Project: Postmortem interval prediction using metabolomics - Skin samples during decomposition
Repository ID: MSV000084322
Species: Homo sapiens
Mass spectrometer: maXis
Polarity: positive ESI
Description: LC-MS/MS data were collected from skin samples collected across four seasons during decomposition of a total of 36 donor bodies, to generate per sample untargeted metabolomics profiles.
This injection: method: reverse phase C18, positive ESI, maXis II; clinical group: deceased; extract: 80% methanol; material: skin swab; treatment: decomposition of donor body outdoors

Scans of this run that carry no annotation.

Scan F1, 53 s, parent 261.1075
1. 93.068 39
2. 123.078 31
3. 149.081 30
4. 149.130 13
5. 189.092 37
6. 203.034 100
7. 230.936 37
8. 243.131 27
9. 244.154 21
10. 245.071 21

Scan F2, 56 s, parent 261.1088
1. 147.117 3
2. 182.090 13
3. 197.130 6
4. 203.024 13
5. 205.010 5
6. 205.034 4
7. 207.112 4
8. 207.132 5
9. 215.104 2
10. 226.169 7
11. 227.016 8
12. 245.090 5
13. 259.218 7
14. 261.109 100

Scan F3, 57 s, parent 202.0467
1. 97.094 8
2. 105.890 8
3. 133.115 28
4. 136.838 8
5. 146.948 24
6. 164.015 5
7. 174.954 18
8. 185.079 23
9. 186.080 10
10. 200.205 16
11. 202.050 100

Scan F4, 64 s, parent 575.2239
1. 163.058 7
2. 175.050 5
3. 207.067 4
4. 223.108 5
5. 233.078 18
6. 234.082 6
7. 237.946 5
8. 239.077 8
9. 251.065 4
10. 260.152 6
11. 261.112 37
12. 262.109 10
13. 266.100 5
14. 285.071 6
15. 336.794 6
16. 337.042 9
17. 337.100 71
18. 337.219 8
19. 338.085 17
20. 338.109 14
21. 363.901 4
22. 365.055 7
23. 365.131 100
24. 366.104 7
25. 366.142 35
26. 383.045 5
27. 431.141 5
28. 433.020 4

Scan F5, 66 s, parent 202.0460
1. 86.056 12
2. 97.992 9
3. 134.169 13
4. 139.070 14
5. 155.958 16
6. 183.015 10
7. 185.082 16
8. 202.044 100

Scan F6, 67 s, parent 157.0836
1. 96.080 5
2. 111.066 8
3. 137.011 3
4. 140.948 4
5. 141.054 5
6. 157.083 100

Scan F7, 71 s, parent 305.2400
1. 134.086 69
2. 177.053 100
3. 207.109 60
4. 224.264 21
5. 235.161 35
6. 242.192 58
7. 254.075 44
8. 260.049 43
9. 263.204 67
10. 286.033 50
11. 286.124 27
12. 289.107 62

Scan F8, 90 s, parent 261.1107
1. 173.119 44
2. 185.043 40
3. 188.159 100
4. 191.845 21
5. 199.120 70
6. 203.025 35
7. 225.106 58
8. 227.072 65
9. 229.793 38
10. 232.113 57
11. 237.064 62
12. 245.058 49
13. 247.050 74

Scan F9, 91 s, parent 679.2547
1. 142.922 3
2. 197.042 3
3. 233.070 3
4. 243.097 4
5. 294.999 2
6. 316.145 1
7. 319.200 2
8. 326.865 1
9. 336.949 4
10. 337.101 51
11. 338.100 14
12. 357.258 3
13. 365.060 9
14. 365.134 100
15. 365.231 2
16. 366.054 3
17. 366.095 10
18. 366.142 17
19. 367.092 2
20. 367.150 5
21. 367.288 2
22. 368.143 3
23. 395.924 3
24. 451.037 2
25. 485.454 2
26. 489.106 2
27. 554.858 2
28. 679.263 2

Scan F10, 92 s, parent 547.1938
1. 222.060 2
2. 233.076 16
3. 234.079 2
4. 290.039 1
5. 296.953 2
6. 311.182 2
7. 336.105 2
8. 336.955 1
9. 337.018 3
10. 337.055 10
11. 337.105 100
12. 337.232 1
13. 337.797 2
14. 338.027 2
15. 338.106 15
16. 338.682 2
17. 339.104 3
18. 340.746 1
19. 357.192 2
20. 365.117 2
21. 384.093 3
22. 384.926 2
23. 403.142 1
24. 454.905 2
25. 503.002 2

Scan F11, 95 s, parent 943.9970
1. 174.132 81
2. 265.071 72
3. 268.033 57
4. 325.774 35
5. 344.856 100
6. 366.147 74
7. 375.796 98
8. 387.018 44
9. 403.926 83
10. 484.081 85
11. 596.050 44
12. 598.889 50
13. 648.839 24
14. 662.053 50
15. 788.996 50
16. 809.253 72
17. 851.114 35
18. 895.068 35
19. 901.994 81
20. 918.919 65

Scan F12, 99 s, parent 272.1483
1. 144.063 22
2. 149.057 27
3. 157.081 10
4. 172.025 19
5. 172.061 100
6. 173.064 18
7. 177.068 8
8. 184.085 6
9. 223.009 17
10. 226.141 32
11. 237.070 18
12. 240.025 15
13. 243.020 11
14. 243.046 11
15. 245.006 13
16. 247.054 16
17. 254.111 19
18. 266.900 15

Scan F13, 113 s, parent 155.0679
1. 100.982 82
2. 101.030 68
3. 109.094 95
4. 120.089 71
5. 121.978 25
6. 123.041 100
7. 131.983 95
8. 136.933 60
9. 137.069 42
10. 148.816 26

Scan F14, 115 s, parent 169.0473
1. 90.903 61
2. 97.066 27
3. 111.040 53
4. 112.054 59
5. 123.087 71
6. 125.987 67
7. 140.064 100
8. 151.080 87
9. 154.030 49
10. 163.933 98

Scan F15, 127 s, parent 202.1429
1. 81.061 5
2. 95.084 8
3. 114.036 4
4. 127.020 5
5. 129.117 4
6. 141.087 5
7. 141.994 2
8. 149.084 4
9. 156.142 27
10. 156.881 1
11. 161.064 2
12. 165.092 3
13. 166.111 5
14. 167.072 2
15. 167.130 7
16. 183.105 7
17. 184.117 8
18. 184.139 7
19. 185.129 2
20. 186.144 2
21. 197.075 4
22. 202.139 100

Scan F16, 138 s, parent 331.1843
1. 105.035 9
2. 114.056 4
3. 128.071 3
4. 130.051 4
5. 146.038 3
6. 149.022 3
7. 149.058 100
8. 150.026 5
9. 150.060 8
10. 167.062 4
11. 173.070 4
12. 222.149 7
13. 226.958 3
14. 232.133 4
15. 250.106 10
16. 250.136 16
17. 260.112 4
18. 261.046 4
19. 268.156 14
20. 279.112 3
21. 285.135 3
22. 286.159 5
23. 313.151 5
24. 313.180 4
25. 315.093 4
26. 315.124 11
27. 329.196 5
28. 331.185 49

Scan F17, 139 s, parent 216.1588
1. 111.077 25
2. 117.059 70
3. 126.063 61
4. 139.076 94
5. 153.092 60
6. 155.058 69
7. 156.144 52
8. 160.001 58
9. 160.987 13
10. 163.065 66
11. 170.131 69
12. 170.155 49
13. 171.098 67
14. 174.081 22
15. 175.095 48
16. 179.091 37
17. 181.045 72
18. 181.081 51
19. 183.100 39
20. 197.015 100
21. 197.981 53
22. 198.137 41
23. 198.158 83
24. 199.067 58
25. 200.136 18
26. 201.125 67

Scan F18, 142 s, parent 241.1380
1. 88.965 17
2. 106.017 43
3. 131.088 40
4. 139.075 40
5. 151.078 31
6. 159.074 35
7. 177.082 37
8. 177.098 22
9. 181.102 56
10. 183.105 46
11. 202.109 14
12. 221.041 41
13. 222.119 43
14. 223.127 38
15. 224.144 100
16. 224.169 37
17. 225.105 36
18. 235.986 33
19. 239.254 33

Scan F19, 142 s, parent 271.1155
1. 101.057 22
2. 113.052 17
3. 117.086 15
4. 169.034 16
5. 173.117 16
6. 180.134 17
7. 185.001 14
8. 193.075 14
9. 202.006 21
10. 205.123 25
11. 207.062 15
12. 207.078 16
13. 211.204 15
14. 215.058 24
15. 220.143 16
16. 226.190 20
17. 227.026 15
18. 229.081 16
19. 242.163 20
20. 245.064 16
21. 247.059 14
22. 255.117 14
23. 256.162 15
24. 257.067 18
25. 261.069 15
26. 269.109 16
27. 269.144 12
28. 271.114 100

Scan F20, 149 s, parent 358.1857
1. 105.033 2
2. 113.040 2
3. 142.092 2
4. 144.053 2
5. 144.067 3
6. 150.073 2
7. 161.043 2
8. 163.076 21
9. 170.040 2
10. 172.013 3
11. 172.060 100
12. 173.060 4
13. 174.058 2
14. 197.085 2
15. 207.067 2
16. 228.137 2
17. 233.065 2
18. 263.073 2
19. 268.199 2
20. 296.156 2
21. 300.177 2
22. 312.186 7
23. 314.115 2
24. 314.192 3
25. 342.189 2
26. 356.168 2
27. 356.313 2
28. 358.182 53

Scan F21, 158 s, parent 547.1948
1. 116.068 5
2. 167.075 5
3. 182.053 7
4. 185.143 5
5. 192.080 5
6. 195.037 6
7. 231.047 7
8. 231.109 5
9. 233.027 5
10. 233.083 30
11. 261.026 5
12. 266.106 5
13. 271.060 6
14. 271.139 5
15. 283.157 13
16. 285.112 10
17. 285.138 12
18. 286.138 6
19. 297.095 5
20. 337.027 5
21. 337.102 100
22. 338.100 19
23. 345.078 5
24. 373.154 9
25. 375.041 5
26. 375.147 5
27. 387.132 14
28. 436.120 5

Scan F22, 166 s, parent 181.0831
1. 91.052 4
2. 111.042 4
3. 123.041 5
4. 135.078 2
5. 141.957 1
6. 153.121 4
7. 159.967 4
8. 163.061 2
9. 163.108 3
10. 163.126 3
11. 164.070 4
12. 165.078 5
13. 168.096 1
14. 177.978 1
15. 181.083 100

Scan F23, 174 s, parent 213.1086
1. 93.068 9
2. 94.880 5
3. 105.035 7
4. 105.067 6
5. 125.091 9
6. 127.117 6
7. 137.103 4
8. 150.025 7
9. 150.072 7
10. 151.055 7
11. 153.023 7
12. 167.127 8
13. 194.091 5
14. 195.107 10
15. 196.114 12
16. 198.141 9
17. 213.108 100

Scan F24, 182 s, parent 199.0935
1. 91.057 14
2. 109.108 6
3. 112.125 3
4. 121.094 5
5. 125.096 6
6. 133.096 8
7. 136.078 4
8. 152.083 7
9. 154.962 7
10. 167.040 5
11. 167.190 2
12. 170.091 7
13. 170.130 6
14. 177.005 8
15. 180.111 5
16. 181.112 8
17. 183.041 6
18. 183.136 3
19. 184.034 2
20. 185.002 6
21. 187.062 1
22. 197.009 6
23. 197.058 7
24. 197.078 7
25. 199.093 100

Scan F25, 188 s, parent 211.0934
1. 85.095 1
2. 93.072 1
3. 105.016 1
4. 105.034 5
5. 109.065 2
6. 109.097 2
7. 122.054 1
8. 123.046 2
9. 133.090 1
10. 135.064 1
11. 135.110 1
12. 137.096 1
13. 147.087 2
14. 148.077 1
15. 149.059 23
16. 149.098 1
17. 150.065 1
18. 163.071 1
19. 165.080 1
20. 169.115 2
21. 175.144 1
22. 183.099 1
23. 193.083 1
24. 193.171 1
25. 208.768 1
26. 211.093 100

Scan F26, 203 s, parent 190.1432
1. 97.975 29
2. 113.082 22
3. 143.097 26
4. 155.104 33
5. 168.935 7
6. 171.089 14
7. 172.128 27
8. 173.086 17
9. 173.124 100
10. 190.141 54

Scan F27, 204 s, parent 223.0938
1. 94.025 9
2. 95.047 7
3. 121.049 13
4. 137.096 8
5. 155.107 7
6. 165.022 9
7. 166.086 9
8. 166.169 13
9. 173.098 9
10. 176.148 5
11. 185.025 6
12. 189.110 4
13. 192.998 7
14. 200.976 4
15. 204.107 5
16. 205.117 5
17. 207.093 3
18. 217.115 4
19. 223.093 100

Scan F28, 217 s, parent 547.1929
1. 163.114 2
2. 171.077 2
3. 190.057 2
4. 227.131 2
5. 228.084 2
6. 229.070 2
7. 233.041 2
8. 233.078 16
9. 243.086 2
10. 253.139 2
11. 259.089 2
12. 266.128 2
13. 275.121 2
14. 278.109 2
15. 287.133 2
16. 299.145 2
17. 307.060 2
18. 335.188 3
19. 336.974 2
20. 337.103 100
21. 338.103 27
22. 339.118 2
23. 340.060 2
24. 342.133 2
25. 365.129 2
26. 408.207 2
27. 528.273 3
28. 544.275 2

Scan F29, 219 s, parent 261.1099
1. 87.036 7
2. 107.028 6
3. 127.074 5
4. 133.090 6
5. 133.107 5
6. 151.112 12
7. 153.130 8
8. 162.126 5
9. 173.100 6
10. 175.091 7
11. 183.172 5
12. 189.154 8
13. 196.173 5
14. 197.113 6
15. 201.093 5
16. 203.034 5
17. 208.185 5
18. 209.117 7
19. 209.157 6
20. 215.134 16
21. 225.055 7
22. 227.128 5
23. 227.172 4
24. 243.167 6
25. 247.016 7
26. 252.994 5
27. 259.200 12
28. 261.111 100

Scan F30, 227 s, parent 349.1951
1. 125.094 4
2. 129.040 3
3. 141.076 3
4. 172.131 3
5. 173.117 4
6. 181.064 4
7. 182.090 3
8. 196.058 3
9. 197.130 3
10. 207.095 3
11. 223.131 3
12. 227.067 4
13. 237.151 3
14. 239.163 3
15. 240.032 4
16. 247.106 3
17. 251.125 3
18. 271.150 5
19. 271.182 6
20. 289.094 4
21. 289.158 4
22. 297.173 4
23. 313.184 3
24. 318.187 5
25. 329.170 3
26. 347.169 8
27. 347.255 4
28. 349.196 100
